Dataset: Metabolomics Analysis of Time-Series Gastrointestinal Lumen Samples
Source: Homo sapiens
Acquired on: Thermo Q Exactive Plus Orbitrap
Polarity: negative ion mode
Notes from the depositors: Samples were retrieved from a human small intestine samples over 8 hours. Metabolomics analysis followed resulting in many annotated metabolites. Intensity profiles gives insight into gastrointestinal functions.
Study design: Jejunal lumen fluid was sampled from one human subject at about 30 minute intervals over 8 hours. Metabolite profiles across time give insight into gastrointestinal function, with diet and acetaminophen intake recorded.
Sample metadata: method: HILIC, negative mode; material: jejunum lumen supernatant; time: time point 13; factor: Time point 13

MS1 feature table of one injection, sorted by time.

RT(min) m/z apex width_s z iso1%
8.22 219.050 6.9e5 6 1 9
8.22 89.023 6.4e5 13 - -
8.22 119.033 5.9e5 3 1 5
8.22 367.102 4.2e5 4 - -
8.22 263.076 4.2e5 5 1 11
8.22 287.051 3.9e5 2 1 12
8.22 116.927 3.8e5 4 - -
8.22 352.103 3.7e5 4 1 38
8.22 221.065 3.4e5 5 - -
8.22 173.044 2.7e5 7 1 8
8.22 75.007 2.5e5 2 - -
8.22 131.033 2.3e5 4 - -
8.22 105.018 2.1e5 5 - -
8.22 154.964 1.9e5 2 - -
8.22 311.097 1.9e5 3 - -
8.22 368.096 1.8e5 4 1 32
8.22 61.987 1.7e5 5 - -
8.22 111.018 1.6e5 2 - -
8.22 204.087 1.3e5 4 - -
8.22 307.066 1.1e5 4 - -
8.22 88.271 1.1e5 4 - -
8.22 285.054 1.1e5 4 - -
8.22 305.087 1.0e5 4 - -
8.22 275.076 9.7e4 6 - -
8.22 293.087 9.3e4 5 - -
8.22 216.017 9.3e4 2 - -
8.22 215.032 7.1e5 5 1 6
8.22 100.932 4.0e5 20 - -
8.22 318.108 3.0e5 3 1 14
8.22 129.018 2.7e5 7 - -
8.22 220.045 2.6e5 2 - -
8.22 92.064 2.0e5 3 - -
8.22 383.166 1.7e5 2 - -
8.22 330.166 1.6e5 3 - -
8.22 279.071 1.3e5 5 - -
8.22 228.062 1.2e5 4 - -
8.22 557.197 1.0e5 2 1 31
8.22 313.113 1.0e5 6 - -
8.23 232.082 5.1e5 2 1 11
8.23 196.071 3.2e5 3 - -
8.23 160.060 1.3e5 2 - -
8.23 188.091 1.2e5 4 - -
8.23 245.077 1.2e5 4 - -
8.23 195.050 1.1e5 5 - -
8.24 290.087 5.0e5 5 1 12
8.24 116.070 2.6e5 7 1 5
8.24 309.082 1.4e5 2 - -
8.24 349.089 1.1e5 4 - -
8.24 192.050 1.0e5 2 - -
8.25 207.050 5.1e5 5 1 8
8.25 278.124 2.2e5 6 - -
8.25 266.090 1.3e5 2 - -
8.25 375.187 1.2e5 3 1 20
8.25 298.101 1.1e5 2 - -
8.25 259.012 9.6e4 3 - -
8.25 237.087 2.4e5 3 - -
8.25 262.086 2.2e5 3 - -
8.26 267.145 6.2e5 3 1 13
8.26 272.088 2.6e5 4 1 8
8.27 634.283 1.8e5 3 1 30
8.27 267.095 1.1e5 4 - -
8.28 387.187 2.4e5 3 1 20
8.28 110.983 1.5e5 3 - -
8.28 265.056 1.2e5 4 - -
8.28 297.082 1.2e5 3 - -
8.29 279.098 7.9e5 3 1 14
8.29 318.166 4.8e5 3 1 16
8.29 261.087 2.3e5 3 - -
8.29 392.166 1.2e5 3 - -
8.29 332.145 9.3e4 3 - -
8.29 319.079 1.8e5 3 1 11
8.30 133.049 5.3e5 5 - -
8.30 329.108 3.1e5 3 1 14
8.30 283.102 2.7e5 3 1 11
8.31 116.927 1.4e5 2 - -
8.31 395.095 1.2e5 3 - -
8.31 298.061 9.9e4 5 - -
8.31 402.198 2.7e5 2 1 19
8.31 177.015 1.5e5 4 - -
8.31 299.099 1.3e5 2 - -
8.32 332.998 1.7e5 3 - -
8.32 379.160 1.4e5 4 1 18
8.32 275.053 2.0e5 4 1 11
8.32 277.085 1.8e5 3 1 20
8.32 178.971 1.4e5 5 - -
8.32 351.069 1.3e5 3 - -
8.32 485.149 1.2e5 3 - -
8.33 222.977 1.5e5 4 - -
8.34 127.050 3.4e5 3 1 7
8.34 274.140 3.1e5 3 1 11
8.34 116.045 1.2e5 3 - -
8.34 244.959 1.1e5 5 - -
8.34 353.107 9.5e4 5 - -
8.35 112.984 4.7e5 4 - -
8.35 304.150 4.4e5 3 1 13
8.35 303.071 1.5e5 6 1 12
8.35 235.075 1.2e5 3 - -
8.36 244.129 7.8e5 3 1 10
8.37 360.176 6.2e5 3 1 15
8.37 215.102 5.0e5 5 1 9
